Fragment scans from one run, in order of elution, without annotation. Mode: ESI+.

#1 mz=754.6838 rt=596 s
467.412 4
481.424 34
495.442 23
509.456 39
523.477 9
537.487 17
551.496 7
574.561 5
719.688 7
754.688 100

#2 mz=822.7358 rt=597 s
523.460 5
524.466 4
547.464 4
548.474 4
549.480 12
550.481 8
551.485 7
576.505 4
577.503 5
822.737 100

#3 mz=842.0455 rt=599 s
184.073 100
422.437 11
423.444 10
573.493 4
575.503 9
577.512 5
687.616 5
782.573 5
823.698 8
823.727 4

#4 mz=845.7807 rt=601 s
547.472 35
548.475 58
549.487 36
550.490 61
571.471 33
572.475 66
573.487 57
574.490 100
600.507 34
828.715 62

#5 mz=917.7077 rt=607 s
88.112 10
89.118 1
114.091 1
548.469 1
549.483 1
550.492 1
689.633 1
830.661 1
859.685 1
917.698 100

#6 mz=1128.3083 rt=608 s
221.084 3
281.050 3
355.068 10
429.086 10
503.101 3
1109.948 15
1110.954 3
1111.302 3
1114.920 2
1128.318 100

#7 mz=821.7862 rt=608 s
521.456 37
522.459 51
524.475 35
547.471 64
548.474 84
549.485 79
550.489 100
575.502 41
576.506 64
578.521 23

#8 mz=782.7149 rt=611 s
184.072 4
264.270 4
509.456 42
523.466 35
537.484 36
551.503 5
602.587 8
620.595 3
723.507 3
782.717 100

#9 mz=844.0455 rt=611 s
125.000 4
184.073 100
185.074 8
547.474 4
549.492 4
573.483 11
659.610 11
689.624 5
760.607 6
841.997 6

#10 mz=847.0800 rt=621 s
184.073 11
547.470 44
549.488 42
551.500 5
573.487 52
575.504 100
577.518 8
601.519 12
661.614 8
829.722 9

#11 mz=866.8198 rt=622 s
88.113 92
184.072 31
549.467 28
549.491 36
550.491 50
552.504 45
578.526 40
683.587 37
807.588 100
831.729 28

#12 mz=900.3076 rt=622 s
184.074 7
577.517 11
578.524 22
579.524 8
600.505 7
601.519 100
603.534 54
626.523 8
882.759 6
883.775 20

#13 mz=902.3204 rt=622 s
184.073 8
597.865 7
601.518 44
602.522 100
603.528 53
604.538 46
605.540 15
884.775 14
885.786 9
902.318 16

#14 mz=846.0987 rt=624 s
124.999 6
184.072 100
185.074 21
547.465 16
549.482 17
573.492 13
574.488 13
575.504 25
661.609 64
788.603 6

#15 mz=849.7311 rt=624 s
549.486 65
550.489 77
551.502 39
552.505 50
575.501 83
576.505 100
577.516 61
578.519 75
604.538 28
832.747 19

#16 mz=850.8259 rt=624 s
549.487 29
550.490 66
551.494 69
552.505 36
553.509 35
575.503 42
576.505 91
577.509 100
578.521 61
579.523 66

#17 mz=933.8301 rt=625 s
60.083 2
102.128 100
103.086 3
103.131 12
603.548 3
649.612 3
651.527 4
846.686 3
875.726 5
930.858 4

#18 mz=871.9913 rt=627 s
184.072 100
185.075 7
573.479 7
574.486 5
575.514 5
576.531 4
686.619 6
687.629 8
854.729 9
869.898 4

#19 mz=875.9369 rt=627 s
574.491 9
575.501 77
576.504 100
577.515 61
578.519 79
601.516 67
602.520 94
603.534 36
604.535 53
858.761 53

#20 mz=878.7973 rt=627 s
576.507 6
577.511 15
578.517 21
579.523 18
580.528 10
581.534 6
603.527 10
604.530 16
605.537 12
878.801 100

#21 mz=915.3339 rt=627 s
609.867 8
610.873 61
611.879 63
612.885 44
613.892 20
614.896 3
915.333 100

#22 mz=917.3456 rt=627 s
610.930 2
611.880 23
612.885 97
613.891 76
614.897 15
914.408 4
917.346 100

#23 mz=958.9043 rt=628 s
59.062 4
74.097 4
88.112 3
102.128 100
871.701 3
900.746 13
955.791 3

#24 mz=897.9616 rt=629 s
184.072 100
208.001 45
551.500 40
576.515 41
599.503 85
600.503 91
601.523 78
690.647 45
712.627 39
880.752 38

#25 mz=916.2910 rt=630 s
610.874 11
611.880 100
612.886 91
613.891 38
614.891 5

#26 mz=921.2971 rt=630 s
88.112 7
613.900 17
614.896 60
615.895 100
616.900 88

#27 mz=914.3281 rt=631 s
601.517 10
609.865 21
610.871 24
611.879 19
612.883 10
613.891 4
615.533 11
617.548 9
897.785 3
914.326 100

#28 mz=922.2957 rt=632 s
88.112 3
577.522 1
614.919 1
615.893 1
616.897 2
739.679 1
886.805 1
919.032 1
919.382 1
922.300 100

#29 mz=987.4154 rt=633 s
88.112 11
102.129 10
184.073 4
829.736 27
872.703 15
872.731 8
900.754 35
905.754 37
929.785 10
987.427 100

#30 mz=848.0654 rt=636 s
184.072 36
548.491 21
549.485 36
550.491 37
574.488 43
575.503 93
576.509 100
577.523 27
662.618 29
789.628 19

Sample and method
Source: Mus musculus
Time: 24 weeks of age
Material: sciatic nerve
Strain: C57BL/6
Treatment: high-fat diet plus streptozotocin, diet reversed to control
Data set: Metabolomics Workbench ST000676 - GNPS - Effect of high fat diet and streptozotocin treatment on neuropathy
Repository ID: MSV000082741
